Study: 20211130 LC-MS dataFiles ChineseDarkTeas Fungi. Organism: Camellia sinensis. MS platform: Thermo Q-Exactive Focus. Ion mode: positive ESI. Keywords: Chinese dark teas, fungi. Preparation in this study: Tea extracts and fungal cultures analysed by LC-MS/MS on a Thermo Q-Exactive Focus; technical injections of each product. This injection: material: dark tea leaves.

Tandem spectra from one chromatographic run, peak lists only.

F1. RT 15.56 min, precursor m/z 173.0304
'60.9869','22'
'78.9972','24'
'80.9928','76'
'97.0078','70'
'99.0035','308'
'100.1122','39'
'104.0089','70'
'122.0195','795'
'126.9983','41'
'132.0039','223'
'145.0355','42'
'150.0145','999'
'173.0305','62'

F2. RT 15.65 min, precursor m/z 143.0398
'56.9653','299'
'61.0076','65'
'70.0128','384'
'79.0181','999'
'88.0234','224'
'97.0078','23'
'100.1122','30'
'114.1154','55'
'120.0239','48'

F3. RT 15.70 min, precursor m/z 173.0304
'78.9972','27'
'80.9927','60'
'97.0079','65'
'99.0035','325'
'100.1122','30'
'104.0089','66'
'122.0195','807'
'126.9985','25'
'132.0038','235'
'145.0355','31'
'150.0145','999'
'173.0302','84'

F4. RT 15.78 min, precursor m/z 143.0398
'56.9653','297'
'61.0075','63'
'70.0128','378'
'79.0181','999'
'88.0234','193'
'100.1124','28'
'102.0341','28'
'114.1154','40'
'120.0239','41'

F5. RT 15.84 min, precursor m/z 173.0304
'78.9972','32'
'80.9929','53'
'97.0079','72'
'99.0035','296'
'100.1122','42'
'104.0088','66'
'122.0195','786'
'126.9983','26'
'132.0039','225'
'145.0356','36'
'150.0145','999'
'173.0304','77'

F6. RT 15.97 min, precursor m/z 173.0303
'80.9930','47'
'97.0080','64'
'99.0035','314'
'100.1122','37'
'104.0086','66'
'122.0195','775'
'126.9984','38'
'128.1433','27'
'132.0037','203'
'145.0355','47'
'150.0145','999'
'173.0300','73'

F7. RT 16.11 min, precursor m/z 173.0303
'78.9972','50'
'80.9931','81'
'99.0033','229'
'104.0090','203'
'106.9889','38'
'122.0195','744'
'132.0034','310'
'135.9630','40'
'150.0144','999'

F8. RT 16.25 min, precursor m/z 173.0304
'80.9932','56'
'82.0118','52'
'86.9703','44'
'99.0034','221'
'104.0088','65'
'119.8613','45'
'122.0196','755'
'132.0035','344'
'150.0145','999'
'165.0673','45'

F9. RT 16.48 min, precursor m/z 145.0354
'60.9580','31'
'60.9870','25'
'62.9294','63'
'78.9972','59'
'80.9930','35'
'81.0146','88'
'90.0201','40'
'97.0079','165'
'99.0035','67'
'100.1123','102'
'104.0085','48'
'121.9664','140'
'122.0195','999'
'145.0355','87'

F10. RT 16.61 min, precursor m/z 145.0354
'60.9581','35'
'62.9294','142'
'72.0093','34'
'78.9972','59'
'80.9930','30'
'81.0145','100'
'90.0199','40'
'97.0078','165'
'99.0035','76'
'100.1124','143'
'104.0088','47'
'121.9665','303'
'122.0195','999'
'145.0355','108'

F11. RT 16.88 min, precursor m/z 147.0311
'64.9276','57'
'78.9972','31'
'97.0079','86'
'99.0035','35'
'106.0042','32'
'122.0194','22'
'123.9645','114'
'124.0152','999'
'142.0258','132'
'147.0312','128'

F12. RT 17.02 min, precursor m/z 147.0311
'64.9276','94'
'78.9974','40'
'97.0079','84'
'99.0033','49'
'106.0045','35'
'119.0856','32'
'122.0194','27'
'123.9646','176'
'124.0152','999'
'142.0257','167'
'147.0311','152'

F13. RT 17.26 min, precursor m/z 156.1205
'59.0314','72'
'62.9900','44'
'75.0263','40'
'77.0419','383'
'81.0004','37'
'87.0625','72'
'93.0369','123'
'105.0732','999'
'115.0938','29'
'121.0685','23'
'128.0891','80'
'133.1046','270'
'156.1208','40'

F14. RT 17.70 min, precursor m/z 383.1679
'54.0526','54'
'69.0450','333'
'121.0625','270'
'123.0418','367'
'137.0574','335'
'178.0973','65'
'184.8516','65'
'223.7727','62'
'224.9644','70'
'383.1678','999'

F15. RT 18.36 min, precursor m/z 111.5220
'50.2098','42'
'50.6729','48'
'56.5592','41'
'60.5272','45'
'79.4978','192'
'88.0045','60'
'88.5031','999'
'89.0020','266'
'91.6100','46'
'98.0074','77'
'103.6338','50'

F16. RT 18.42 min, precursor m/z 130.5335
'68.9934','40'
'72.9372','34'
'77.9989','299'
'87.0043','999'
'90.9478','39'
'96.0096','51'
'108.9585','22'
'113.9639','359'

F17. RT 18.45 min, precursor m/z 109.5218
'60.9383','27'
'65.9928','59'
'68.9939','36'
'72.9375','51'
'74.9976','224'
'77.9987','342'
'87.0042','999'
'96.0096','48'
'98.0136','47'

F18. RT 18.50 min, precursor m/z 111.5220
'67.9902','111'
'73.0247','52'
'76.9955','74'
'88.0045','742'
'89.0022','739'
'91.0058','398'
'97.0097','330'
'98.0075','397'
'100.0111','999'

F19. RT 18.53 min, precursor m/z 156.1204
'59.0315','176'
'75.0262','41'
'76.0029','33'
'77.0419','262'
'87.0626','83'
'93.0368','50'
'105.0732','999'
'133.1043','231'

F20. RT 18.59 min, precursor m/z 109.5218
'65.9927','49'
'71.9405','49'
'72.9374','30'
'74.9978','234'
'77.9989','258'
'87.0043','999'
'89.0082','60'
'90.9479','52'
'96.0093','62'
'98.0137','143'

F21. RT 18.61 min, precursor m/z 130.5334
'68.9938','22'
'72.9372','33'
'77.9989','310'
'87.0042','999'
'90.9479','25'
'96.0094','59'
'113.9639','357'

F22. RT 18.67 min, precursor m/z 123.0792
'81.0700','41'
'82.0528','999'
'119.9694','25'
'123.0811','204'

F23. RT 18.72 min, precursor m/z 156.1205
'52.9474','22'
'59.0316','167'
'75.0262','39'
'77.0418','297'
'87.0625','55'
'93.0369','42'
'105.0733','999'
'133.1045','299'

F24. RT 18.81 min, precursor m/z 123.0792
'74.9481','20'
'81.0700','27'
'82.0528','999'
'123.0801','208'

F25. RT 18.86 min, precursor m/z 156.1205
'59.0315','127'
'75.0263','58'
'77.0419','342'
'87.0625','41'
'93.0368','60'
'105.0732','999'
'133.1049','262'
'133.1135','42'

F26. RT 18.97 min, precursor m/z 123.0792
'81.0702','28'
'82.0527','999'
'123.0811','187'

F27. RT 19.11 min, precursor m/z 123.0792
'82.0527','999'
'123.0801','138'

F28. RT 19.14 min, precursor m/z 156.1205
'59.0316','81'
'62.9901','44'
'75.0262','45'
'77.0419','355'
'81.0005','41'
'87.0626','63'
'93.0369','100'
'98.0475','23'
'100.0579','42'
'105.0732','999'
'115.0940','53'
'128.0891','120'
'133.1046','265'
'156.1209','46'

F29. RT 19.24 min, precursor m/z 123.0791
'70.8433','142'
'74.8357','149'
'80.5522','134'
'82.0526','999'
'83.0069','154'
'89.4108','152'
'103.3893','159'
'104.3064','155'

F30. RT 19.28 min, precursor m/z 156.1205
'59.0315','96'
'62.9900','59'
'75.0263','46'
'77.0419','395'
'87.0625','70'
'93.0368','117'
'98.0476','31'
'100.0581','25'
'105.0732','999'
'115.0943','36'
'128.0892','126'
'133.1045','287'
'139.0742','27'
'156.1208','53'

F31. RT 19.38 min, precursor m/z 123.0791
'82.0527','999'
'123.0801','106'

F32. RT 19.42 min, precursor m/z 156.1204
'59.0315','85'
'62.9899','40'
'75.0263','31'
'77.0419','342'
'81.0004','37'
'87.0626','67'
'93.0369','100'
'98.0476','22'
'100.0578','21'
'105.0732','999'
'115.0942','39'
'128.0893','118'
'133.1045','313'
'156.1211','41'

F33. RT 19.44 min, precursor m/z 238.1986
'59.0316','217'
'61.0108','136'
'73.0470','217'
'75.0263','149'
'77.0419','315'
'79.0212','96'
'91.0576','440'
'93.0369','126'
'115.0940','72'
'133.1045','999'
'156.1206','152'
'197.1724','28'
'215.1829','438'
'238.1985','186'

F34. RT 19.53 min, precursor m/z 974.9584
'83.0494','58'
'147.1173','49'
'174.8851','44'
'180.1480','44'
'195.8852','43'
'337.0215','53'
'355.3250','47'
'581.2458','209'
'637.3066','999'
'654.3267','57'
'659.2858','994'
'676.3063','48'

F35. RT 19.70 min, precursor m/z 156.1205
'59.0315','78'
'62.9900','49'
'75.0263','35'
'77.0419','349'
'87.0626','66'
'93.0369','98'
'98.0476','67'
'105.0733','999'
'110.0714','35'
'115.0945','60'
'128.0892','125'
'133.1045','280'
'139.0742','42'
'156.1217','50'

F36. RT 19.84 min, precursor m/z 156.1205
'59.0315','82'
'62.9901','52'
'75.0263','46'
'77.0419','370'
'87.0625','73'
'93.0368','96'
'98.0477','91'
'105.0733','999'
'110.0714','43'
'115.0942','55'
'128.0892','112'
'133.1046','286'
'139.0742','75'
'156.1221','49'

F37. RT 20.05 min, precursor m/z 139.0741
'53.0001','37'
'57.0214','382'
'58.0290','52'
'98.0477','999'
'139.0749','115'

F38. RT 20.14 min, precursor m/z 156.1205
'59.0315','99'
'62.9901','46'
'75.0263','43'
'77.0419','422'
'87.0626','53'
'93.0368','120'
'98.0477','171'
'105.0733','999'
'110.0714','40'
'115.0945','39'
'128.0891','115'
'133.1046','296'
'139.0742','132'
'156.1204','48'

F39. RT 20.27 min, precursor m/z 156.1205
'59.0315','195'
'75.0261','47'
'77.0418','310'
'87.0625','72'
'98.0476','158'
'105.0733','999'
'133.1046','274'
'139.0740','137'

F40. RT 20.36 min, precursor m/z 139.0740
'56.9425','85'
'57.0213','184'
'67.0091','54'
'98.0476','999'
'102.9426','74'
'139.0751','125'

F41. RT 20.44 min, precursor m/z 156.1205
'57.0210','33'
'59.0316','195'
'77.0421','320'
'87.0627','75'
'98.0475','83'
'105.0733','999'
'133.1043','369'

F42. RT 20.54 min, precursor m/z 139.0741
'57.0212','66'
'89.0454','63'
'98.0476','999'
'139.0752','91'

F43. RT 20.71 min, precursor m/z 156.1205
'59.0316','192'
'75.0259','50'
'77.0419','345'
'87.0627','85'
'93.0366','56'
'98.0476','193'
'105.0734','999'
'115.1070','53'
'133.1048','295'
'139.0748','47'

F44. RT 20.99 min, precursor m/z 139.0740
'57.0214','71'
'98.0476','999'
'139.0752','214'

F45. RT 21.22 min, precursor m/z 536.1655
'73.0471','368'
'91.0576','664'
'149.0453','162'
'167.0556','424'
'225.0432','145'
'266.9996','256'
'281.0509','248'
'283.0310','276'
'299.0622','999'
'344.9763','218'
'415.0378','278'
'503.1081','375'
'519.1387','248'
'536.1655','745'

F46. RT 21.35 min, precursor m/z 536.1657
'73.0471','293'
'91.0576','615'
'149.0452','193'
'167.0556','395'
'225.0428','160'
'266.9992','211'
'283.0308','222'
'299.0619','999'
'344.9770','185'
'359.0291','147'
'415.0370','353'
'503.1111','383'
'519.1387','285'
'536.1664','727'

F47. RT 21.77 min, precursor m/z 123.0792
'51.0776','28'
'81.0701','42'
'82.0528','999'
'95.0858','44'

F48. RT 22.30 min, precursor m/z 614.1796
'73.0471','457'
'74.0465','39'
'74.0504','37'
'75.0438','52'
'91.0575','283'
'93.0543','66'
'157.9978','41'
'356.0699','50'
'357.0674','356'
'358.0681','211'
'359.0665','218'
'364.6959','38'
'605.0405','38'
'614.1820','999'

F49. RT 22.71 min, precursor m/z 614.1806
'73.0470','549'
'91.0575','327'
'93.0546','77'
'118.9031','48'
'135.9395','48'
'167.0545','56'
'231.2797','55'
'356.0685','79'
'357.0678','377'
'358.0695','201'
'359.0659','240'
'476.8597','53'
'614.1822','999'

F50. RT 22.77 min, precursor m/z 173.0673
'80.9930','113'
'82.0140','715'
'99.0037','201'
'100.0246','999'
'100.1121','87'
'104.0090','120'
'117.9699','29'
'118.0352','233'
'122.0195','586'
'123.0407','196'
'128.1433','37'
'132.0039','204'
'141.0507','44'
'150.0145','750'

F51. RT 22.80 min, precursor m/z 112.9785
'61.9281','37'
'71.9407','36'
'71.9520','124'
'80.9956','107'
'85.0784','26'
'90.0009','999'
'99.0063','417'

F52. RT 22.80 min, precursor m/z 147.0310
'60.9869','50'
'64.9276','113'
'78.9974','34'
'80.9929','30'
'82.9883','24'
'97.0079','25'
'106.0045','43'
'122.0194','21'
'123.9646','207'
'124.0152','999'
'142.0258','41'
'147.0313','61'

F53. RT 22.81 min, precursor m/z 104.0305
'60.9581','999'
'72.0094','104'
'74.9093','52'
'81.0145','393'
'97.0084','57'

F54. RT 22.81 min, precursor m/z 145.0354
'60.9581','39'
'60.9869','73'
'62.9294','440'
'78.9973','79'
'80.9928','54'
'81.0146','88'
'90.0196','44'
'97.0078','61'
'99.0035','41'
'103.9557','84'
'104.0088','89'
'121.9664','999'
'122.0195','914'
'145.0354','34'

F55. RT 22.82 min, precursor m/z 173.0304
'60.9868','33'
'78.9972','32'
'80.9929','119'
'97.0076','25'
'99.0035','217'
'104.0088','144'
'108.9879','33'
'122.0195','688'
'126.9984','30'
'132.0038','263'
'145.0358','25'
'150.0145','999'
'173.0306','39'

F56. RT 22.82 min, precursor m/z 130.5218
'67.9351','68'
'68.9936','32'
'72.9373','33'
'76.0017','37'
'77.9989','277'
'85.0071','199'
'87.0042','999'
'90.9479','26'
'96.0096','61'
'108.9587','23'
'113.9639','349'
'126.9723','89'

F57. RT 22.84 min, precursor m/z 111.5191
'59.9973','39'
'67.9902','104'
'78.9991','82'
'79.9966','62'
'88.0045','999'
'89.0021','918'
'97.0096','314'
'98.0075','389'
'100.0118','225'

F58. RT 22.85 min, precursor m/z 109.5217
'65.9925','65'
'68.9935','37'
'71.9404','39'
'72.9370','31'
'74.9978','203'
'77.9989','275'
'84.0030','38'
'86.0065','37'
'87.0042','999'
'89.0085','28'
'90.9479','65'
'96.0095','67'
'98.0138','82'

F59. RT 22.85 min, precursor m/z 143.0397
'56.9652','329'
'61.0075','58'
'70.0128','408'
'79.0181','999'
'88.0234','228'
'120.0239','36'

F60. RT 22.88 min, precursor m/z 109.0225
'67.9957','32'
'70.9419','38'
'74.9978','22'
'77.0013','242'
'86.0066','999'
'88.9525','51'
'95.0119','68'
'106.9636','37'

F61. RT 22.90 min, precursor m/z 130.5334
'68.9935','40'
'72.9372','39'
'77.9989','352'
'85.0070','37'
'87.0043','999'
'90.9479','31'
'96.0096','40'
'108.9585','20'
'113.9639','334'

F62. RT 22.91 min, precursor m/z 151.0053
'68.9524','377'
'68.9825','400'
'77.9989','81'
'82.0139','479'
'86.9929','450'
'87.0041','579'
'100.0246','631'
'105.0037','312'
'110.0089','182'
'113.9637','237'
'118.0352','89'
'128.0195','999'
'131.9753','66'
'146.0298','175'

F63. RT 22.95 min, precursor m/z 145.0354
'60.9868','78'
'62.9294','137'
'78.9972','88'
'80.9928','48'
'81.0146','29'
'97.0079','69'
'99.0034','37'
'103.9558','25'
'104.0087','73'
'121.9664','314'
'122.0195','999'
'145.0359','39'

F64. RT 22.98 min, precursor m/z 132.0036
'72.9373','45'
'78.9991','105'
'88.0045','999'
'89.0022','463'
'90.9479','93'
'97.0098','419'
'98.0075','166'
'99.0035','184'
'100.0144','231'
'111.0204','49'
'115.9643','291'
'116.9720','92'
'117.9597','98'
'122.0195','327'

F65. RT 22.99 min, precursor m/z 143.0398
'56.9652','289'
'61.0075','60'
'70.0128','369'
'79.0181','999'
'88.0234','241'
'97.0078','29'
'102.0340','21'
'120.0238','56'

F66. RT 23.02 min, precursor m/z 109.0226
'67.9958','32'
'70.9421','36'
'77.0013','220'
'86.0066','999'
'88.9527','45'
'95.0119','69'
'106.9632','28'

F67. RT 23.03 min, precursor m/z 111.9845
'59.9307','26'
'70.9420','27'
'75.8961','22'
'79.9968','112'
'89.0021','999'
'98.0075','316'

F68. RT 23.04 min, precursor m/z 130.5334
'68.9935','39'
'72.9372','39'
'77.9989','290'
'85.0070','22'
'87.0043','999'
'90.9481','28'
'96.0095','51'
'113.9639','329'

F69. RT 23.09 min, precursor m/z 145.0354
'60.9869','70'
'62.9294','56'
'78.9973','100'
'80.9928','46'
'97.0079','81'
'99.0035','56'
'104.0087','73'
'121.9663','100'
'122.0195','999'
'145.0354','32'

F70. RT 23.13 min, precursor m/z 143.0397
'56.9653','286'
'61.0075','77'
'70.0128','430'
'79.0181','999'
'88.0234','191'
'97.0079','20'
'102.0340','30'
'120.0239','42'

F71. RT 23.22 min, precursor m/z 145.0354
'60.9869','60'
'62.9294','56'
'78.9972','113'
'80.9926','40'
'81.0147','37'
'90.0198','21'
'97.0079','93'
'99.0036','47'
'104.0086','60'
'121.9665','129'
'122.0195','999'
'145.0359','33'

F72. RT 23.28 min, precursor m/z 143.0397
'56.9652','305'
'61.0075','73'
'70.0128','431'
'79.0181','999'
'88.0234','192'
'102.0340','39'
'120.0238','28'

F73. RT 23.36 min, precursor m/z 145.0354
'60.9581','26'
'60.9869','51'
'62.9294','83'
'78.9972','97'
'80.9929','40'
'81.0146','52'
'90.0199','28'
'97.0079','121'
'99.0037','55'
'104.0088','49'
'121.9665','187'
'122.0195','999'
'145.0357','43'

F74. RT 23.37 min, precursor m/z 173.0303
'80.9927','51'
'97.0078','69'
'99.0035','288'
'104.0088','63'
'107.9506','48'
'122.0195','782'
'125.9615','47'
'131.9678','34'
'132.0039','245'
'145.0356','48'
'148.9771','41'
'149.9803','57'
'150.0145','999'
'173.0307','87'

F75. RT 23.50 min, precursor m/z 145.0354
'60.9581','29'
'60.9869','37'
'62.9294','88'
'72.0093','22'
'78.9973','77'
'80.9933','24'
'81.0146','77'
'90.0198','34'
'97.0078','123'
'99.0034','65'
'104.0089','47'
'121.9663','213'
'122.0195','999'
'145.0356','50'

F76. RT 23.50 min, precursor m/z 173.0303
'80.9929','53'
'97.0079','58'
'99.0035','309'
'104.0089','62'
'122.0195','799'
'126.9985','36'
'132.0038','227'
'145.0354','53'
'148.9771','28'
'149.9782','32'
'150.0145','999'
'173.0304','117'

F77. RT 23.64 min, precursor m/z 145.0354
'60.9580','38'
'60.9867','42'
'62.9294','85'
'72.0094','28'
'78.9972','77'
'80.9927','46'
'81.0144','78'
'90.0199','40'
'97.0078','116'
'99.0036','67'
'104.0086','47'
'121.9664','219'
'122.0195','999'
'145.0354','65'

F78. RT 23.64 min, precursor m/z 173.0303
'78.9971','32'
'80.9929','46'
'97.0079','73'
'99.0035','301'
'104.0088','73'
'122.0195','708'
'126.9985','27'
'132.0038','259'
'145.0357','50'
'148.9775','23'
'149.9800','21'
'150.0145','999'
'173.0305','107'

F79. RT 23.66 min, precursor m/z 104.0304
'60.0811','59'
'60.9581','999'
'72.0092','175'
'81.0145','733'
'90.0198','179'

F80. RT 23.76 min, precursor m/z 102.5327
'56.9652','999'
'59.0067','141'
'68.0118','174'
'70.0128','115'
'74.9753','26'
'79.0180','216'
'88.0235','67'

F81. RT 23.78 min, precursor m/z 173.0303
'78.9973','30'
'80.9928','65'
'97.0078','56'
'99.0035','295'
'104.0086','75'
'108.9881','22'
'122.0195','781'
'126.9985','28'
'132.0038','241'
'145.0354','37'
'150.0145','999'
'173.0302','91'

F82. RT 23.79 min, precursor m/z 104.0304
'58.0656','37'
'60.9580','999'
'71.0000','32'
'72.0092','194'
'81.0146','578'
'90.0197','265'
'97.0080','64'

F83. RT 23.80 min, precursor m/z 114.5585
'53.0189','22'
'58.9983','25'
'62.0241','153'
'71.0293','999'
'80.0346','105'
'82.0139','20'
'100.0245','21'

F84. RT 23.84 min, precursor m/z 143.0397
'56.9653','336'
'61.0075','65'
'70.0128','387'
'79.0181','999'
'88.0234','225'

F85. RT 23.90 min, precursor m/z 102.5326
'56.9653','999'
'59.0067','121'
'68.0118','157'
'70.0128','46'
'77.0171','54'
'79.0181','247'
'88.0233','46'

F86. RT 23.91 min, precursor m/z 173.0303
'78.9972','32'
'80.9928','98'
'97.0077','49'
'99.0035','266'
'104.0088','89'
'108.9880','37'
'122.0195','710'
'126.9983','33'
'132.0038','223'
'145.0356','32'
'150.0144','999'
'173.0305','74'

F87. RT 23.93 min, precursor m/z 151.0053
'58.9273','35'
'68.9524','390'
'68.9825','339'
'82.0140','482'
'86.9928','677'
'88.9461','44'
'100.0246','668'
'105.0035','368'
'109.0726','52'
'110.0088','333'
'118.0352','171'
'119.0810','43'
'128.0194','999'
'146.0304','88'

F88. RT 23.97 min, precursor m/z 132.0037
'57.9352','31'
'78.9993','124'
'88.0045','999'
'89.0021','405'
'97.0098','406'
'98.0074','177'
'99.0034','370'
'100.0146','243'
'111.0204','59'
'115.9643','349'
'116.9721','77'
'117.9599','116'
'122.0195','588'
'126.9986','30'

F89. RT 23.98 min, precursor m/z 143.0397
'56.9653','345'
'61.0076','56'
'70.0128','401'
'79.0181','999'
'88.0234','231'
'120.0236','21'

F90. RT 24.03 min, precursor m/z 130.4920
'67.9352','110'
'68.9524','33'
'68.9936','33'
'72.9373','36'
'76.0016','34'
'77.9990','283'
'85.0070','286'
'87.0043','999'
'90.9478','29'
'96.0094','53'
'108.0230','50'
'110.0202','36'
'113.9640','297'
'126.9722','104'

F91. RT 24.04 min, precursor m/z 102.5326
'56.9652','999'
'59.0066','99'
'68.0086','31'
'68.0119','157'
'70.0128','69'
'77.0171','79'
'79.0181','305'
'88.0235','137'
